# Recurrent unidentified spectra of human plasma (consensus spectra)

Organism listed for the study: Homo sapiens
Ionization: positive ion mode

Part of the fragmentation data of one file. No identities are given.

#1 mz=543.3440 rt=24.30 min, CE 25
(89.0583 99); (104.1056 1000); (133.0846 117);
(165.0897 41); (177.1109 40); (305.2466 57);
(506.3600 73); (513.8075 132); (514.3091 59);
(543.3444 614)

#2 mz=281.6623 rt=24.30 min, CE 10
(111.1167 63); (178.2276 44); (222.9535 163);
(245.2258 130); (258.0037 168); (259.0112 1000);
(263.2369 904); (269.0073 65)

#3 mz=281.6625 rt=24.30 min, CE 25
(57.0699 150); (69.0698 161); (71.0855 175);
(81.0698 186); (83.0855 211); (85.1011 97);
(86.0962 110); (89.0597 271); (95.0854 182);
(97.1010 203); (104.1070 176); (109.1010 169);
(123.1166 100); (133.0858 159); (169.0454 100);
(177.1120 70); (184.0731 153); (199.9381 75);
(222.9538 240); (239.9564 42); (240.0993 52);
(258.0035 213); (259.0115 1000); (263.2000 43);
(269.0069 168)

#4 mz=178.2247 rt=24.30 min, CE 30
(55.9342 714); (55.9451 94); (68.9425 84);
(79.0539 67); (81.0696 91); (91.0540 89);
(92.9663 68); (93.0697 102); (95.0601 89);
(95.0853 84); (96.9374 115); (105.0697 85);
(107.0853 75); (109.9691 207); (110.9769 96);
(111.9682 145); (114.9480 126); (114.9714 1000);
(119.0854 230); (127.9797 592); (129.9788 92);
(132.9587 493); (137.0821 113); (137.9875 258);
(145.9903 490); (150.9957 166); (155.9747 315);
(169.0063 90)

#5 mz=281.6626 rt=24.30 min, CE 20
(89.0593 173); (95.0853 72); (97.1008 53);
(104.1066 174); (109.1012 71); (169.0450 53);
(184.0734 121); (222.9538 223); (240.0992 59);
(258.0037 182); (259.0113 1000); (263.2368 65);
(269.0072 219)

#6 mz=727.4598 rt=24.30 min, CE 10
(184.0724 15); (727.4597 1000)

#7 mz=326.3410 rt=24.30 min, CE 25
(74.0612 1000); (89.0606 293)

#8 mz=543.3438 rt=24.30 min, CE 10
(133.0837 6); (403.2317 15); (543.3446 1000)

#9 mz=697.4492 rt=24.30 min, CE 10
(697.4497 1000)

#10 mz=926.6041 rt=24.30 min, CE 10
(73.0243 11); (87.0400 13); (89.0556 13);
(104.1028 9); (131.0663 14); (133.0820 34);
(175.0926 17); (177.1083 23); (205.1032 10);
(219.1188 9); (221.1349 8); (249.1298 7);
(265.1608 5); (291.2285 14); (309.1873 7);
(324.9977 31); (325.9992 8); (335.2547 9);
(926.6036 1000)

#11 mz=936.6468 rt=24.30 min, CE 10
(59.0491 31); (103.0754 107); (147.1016 92);
(227.2006 521); (271.2265 27); (359.2790 44);
(936.6468 1000)

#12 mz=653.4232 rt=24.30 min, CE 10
(184.0725 6); (653.4233 1000)

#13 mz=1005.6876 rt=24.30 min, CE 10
(524.3701 1000); (525.3736 109)

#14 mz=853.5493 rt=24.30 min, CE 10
(184.0733 17); (853.5492 1000)

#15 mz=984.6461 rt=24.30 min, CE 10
(87.0398 68); (104.1025 17); (175.0924 9);
(219.1188 26); (263.1450 11); (984.6455 1000)

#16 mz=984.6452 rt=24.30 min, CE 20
(71.0815 67); (85.0972 51); (87.0401 1000);
(89.0558 84); (131.0665 115); (133.0821 95);
(175.0928 60); (219.1192 119); (247.2023 59);
(291.2287 145)

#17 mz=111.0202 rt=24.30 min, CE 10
(77.9989 135); (78.9990 47); (87.0042 1000);
(88.0043 947); (88.0232 130); (97.0096 431);
(99.0140 63); (100.0120 112); (111.0203 497)

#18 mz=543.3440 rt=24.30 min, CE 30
(86.0943 53); (89.0576 65); (104.1049 1000);
(133.0840 52); (341.3040 45); (506.3599 98);
(513.8075 117); (514.3092 54); (543.3445 139)

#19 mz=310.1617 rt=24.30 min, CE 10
(95.0847 97); (184.0727 106); (240.0993 622);
(267.2677 229); (289.1519 245); (290.1503 1000);
(298.1549 179); (299.1563 151); (310.1619 941)

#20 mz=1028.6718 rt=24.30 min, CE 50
(57.0654 82); (60.0764 58); (71.0685 58);
(71.0812 125); (85.0969 64); (86.0921 293);
(87.0397 1000); (89.0554 64); (91.0499 122);
(95.0448 42); (98.9798 44); (104.1027 314);
(119.0812 50); (121.0606 96); (124.9956 135);
(146.9775 72); (184.0693 273)

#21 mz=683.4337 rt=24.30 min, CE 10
(683.4335 1000)

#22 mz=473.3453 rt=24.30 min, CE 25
(89.0596 7); (133.0860 10); (315.1801 15);
(316.1839 5); (473.3449 1000)

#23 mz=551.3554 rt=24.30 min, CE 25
(104.1071 89); (105.1105 8); (184.0734 36);
(240.0994 7); (282.0032 13); (341.3047 5);
(506.3605 46); (507.3633 14); (524.2646 7);
(524.3711 67); (525.3738 13); (551.3555 1000)

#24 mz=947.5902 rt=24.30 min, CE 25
(59.0493 24); (86.0965 10); (87.0439 11);
(104.1071 155); (105.1102 7); (117.0909 11);
(133.0860 9); (184.0735 48); (506.3614 14);
(524.3729 9); (543.3460 8); (947.5945 1000)

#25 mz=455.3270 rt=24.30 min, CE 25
(57.0699 51); (59.0491 97); (71.0855 57);
(81.0697 42); (83.0854 50); (85.1009 47);
(87.0441 101); (89.0597 177); (95.0855 91);
(97.1011 45); (103.0754 208); (109.1012 82);
(115.0389 135); (133.0859 178); (147.1014 96);
(171.0650 58); (177.1121 52); (184.0733 156);
(189.0756 62); (227.2006 1000); (228.2036 114);
(267.2682 49); (341.3050 170)

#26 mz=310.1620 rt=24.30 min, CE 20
(57.0688 396); (71.0845 514); (81.0688 286);
(83.0846 220); (85.1001 335); (95.0845 486);
(97.1002 289); (104.1060 160); (109.1002 302);
(111.1157 174); (123.1159 190); (177.0308 140);
(184.0729 210); (213.9556 206); (240.0991 1000);
(256.0028 649); (267.2676 279); (269.9817 371);
(271.9824 297); (290.1498 470); (310.1621 419)

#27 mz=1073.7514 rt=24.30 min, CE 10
(104.1072 252); (184.0733 50); (524.3707 371);
(525.3736 32); (546.3541 34); (547.3569 32);
(548.3593 28); (549.3636 17); (550.3868 325);
(551.3904 27); (653.4855 69); (1073.7488 1000)

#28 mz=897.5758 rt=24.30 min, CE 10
(184.0734 15); (897.5756 1000)

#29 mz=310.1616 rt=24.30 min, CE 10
(178.2287 84); (240.0992 186); (267.2676 105);
(289.1369 127); (290.1506 493); (298.1542 92);
(299.1562 109); (310.1621 1000)

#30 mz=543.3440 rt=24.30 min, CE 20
(89.0588 51); (104.1061 511); (133.0850 76);
(177.1113 34); (305.2467 34); (403.2322 51);
(506.3600 23); (513.8076 54); (514.3093 24);
(543.3445 1000)

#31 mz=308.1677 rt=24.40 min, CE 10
(307.2640 14); (308.1678 1000)

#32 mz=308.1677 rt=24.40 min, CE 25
(262.1261 372); (263.1294 33); (308.1680 1000)

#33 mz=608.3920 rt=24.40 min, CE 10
(184.0732 174); (279.2681 11); (608.3924 1000)

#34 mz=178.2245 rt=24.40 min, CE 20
(55.9344 54); (81.0698 81); (89.0596 60);
(93.0698 52); (95.0604 82); (95.0855 89);
(107.0854 58); (109.9692 132); (111.9683 113);
(112.9667 77); (114.9715 818); (119.0855 160);
(121.1011 74); (127.9798 417); (129.9789 97);
(130.9773 48); (132.9587 123); (136.0753 54);
(137.0822 629); (137.9642 76); (137.9876 249);
(145.9903 401); (150.0913 51); (150.9957 80);
(155.0001 96); (155.9747 1000); (161.1324 60);
(172.9522 78)

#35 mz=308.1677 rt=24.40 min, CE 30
(262.1261 1000); (263.1293 94); (308.1680 664)

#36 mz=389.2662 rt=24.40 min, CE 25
(89.0598 17); (133.0859 13); (389.2665 1000)

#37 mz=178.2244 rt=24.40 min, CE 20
(55.9341 111); (89.0594 64); (96.9607 50);
(109.9690 105); (111.9682 137); (112.9666 61);
(114.9714 1000); (119.0854 125); (121.1010 47);
(127.9797 330); (129.9788 91); (132.9586 90);
(137.0821 82); (137.9641 73); (137.9874 463);
(145.9903 254); (150.9957 103); (155.9747 663);
(169.0063 54)

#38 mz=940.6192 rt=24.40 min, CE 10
(87.0412 85); (89.0571 6); (104.1045 13);
(131.0674 12); (133.0831 12); (175.0942 11);
(177.1093 7); (219.1202 28); (263.1467 7);
(291.2296 9); (546.3517 6); (940.6194 1000)

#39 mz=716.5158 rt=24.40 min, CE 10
(59.0492 9); (103.0754 32); (147.1015 22);
(184.0734 76); (227.2006 205); (228.2039 9);
(359.2790 12); (699.4891 8); (716.5155 1000)

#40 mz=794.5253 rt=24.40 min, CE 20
(71.0821 125); (73.0250 603); (85.0978 92);
(87.0407 162); (89.0563 312); (131.0671 112);
(133.0827 359); (161.0778 67); (165.0880 64);
(175.0935 88); (177.1091 151); (184.0703 1000);
(205.1042 248); (247.2030 102); (249.1306 65);
(273.2188 49); (291.2294 306); (335.2557 84);
(794.5244 332)

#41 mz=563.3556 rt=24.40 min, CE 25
(57.0696 23); (69.0696 14); (71.0854 23);
(81.0696 16); (83.0853 17); (85.0282 29);
(85.1009 16); (86.0962 21); (95.0854 19);
(97.1009 17); (104.1068 183); (105.1101 14);
(173.0807 17); (184.0731 243); (201.1120 18);
(211.0937 24); (229.1432 21); (251.1252 16);
(335.2191 311); (336.2224 25); (375.2504 181);
(376.2535 18); (563.3554 1000)

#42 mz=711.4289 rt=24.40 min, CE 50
(86.0936 272); (111.0389 335); (121.0620 152);
(124.9971 147); (139.0339 124); (140.0417 123);
(155.0288 142); (155.0653 118); (170.0524 171);
(183.0603 200); (184.0707 444); (199.0553 197);
(227.0867 176); (227.1231 120); (243.0817 122);
(271.1132 279); (271.1494 354); (287.1080 121);
(315.1399 110); (315.1754 111); (359.1658 221);
(375.1609 127); (419.1874 109); (447.2187 219);
(463.2137 171); (625.3188 1000); (626.3223 148);
(711.4283 917)

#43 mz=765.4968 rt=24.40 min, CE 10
(184.0733 22); (765.4970 1000)

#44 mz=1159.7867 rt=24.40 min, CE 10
(104.1073 50); (184.0735 90); (524.3708 500);
(525.3747 46); (636.4229 1000); (637.4267 93);
(739.5223 143); (1159.7855 892)

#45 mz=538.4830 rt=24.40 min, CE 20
(57.0697 11); (60.0807 31); (85.0284 73);
(85.1011 13); (89.0595 28); (104.1069 67);
(118.1225 14); (133.0858 23); (184.0731 39);
(198.0888 83); (271.9828 20); (479.4085 17);
(538.4829 1000)

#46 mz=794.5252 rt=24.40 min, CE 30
(57.0664 93); (71.0821 238); (73.0250 998);
(85.0978 149); (86.0930 65); (87.0407 136);
(89.0563 319); (121.0615 82); (133.0827 165);
(147.0773 68); (165.0880 63); (184.0703 1000);
(247.2030 213); (291.2294 188)

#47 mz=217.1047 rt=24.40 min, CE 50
(55.0542 92); (55.9345 1000); (56.9648 92);
(57.9347 91); (67.0541 62); (72.9372 130);
(79.0542 128); (90.9478 215); (91.0543 184);
(92.9013 75); (93.0574 179); (93.0697 61);
(94.8989 179); (104.9870 108); (105.0699 156);
(106.0649 75); (108.9582 89); (113.9635 60);
(114.9715 348); (116.9718 122); (118.9673 95);
(119.0853 81); (131.9741 80); (135.9261 59);
(148.9768 100); (153.9369 121); (188.9246 130);
(202.0775 71)

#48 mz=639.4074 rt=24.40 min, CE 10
(639.4073 1000)

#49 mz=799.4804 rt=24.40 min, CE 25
(86.0965 8); (89.0598 11); (104.1070 7);
(133.0860 8); (184.0734 122); (185.0768 18);
(186.0780 7); (502.3290 7); (799.4812 1000)

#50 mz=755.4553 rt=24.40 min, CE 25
(71.0854 6); (86.0966 8); (89.0599 10);
(104.1071 7); (121.0646 5); (133.0861 7);
(146.9818 21); (184.0733 32); (571.5254 6);
(695.5180 7); (755.4551 1000)

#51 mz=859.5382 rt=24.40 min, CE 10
(184.0714 7); (859.5374 1000)
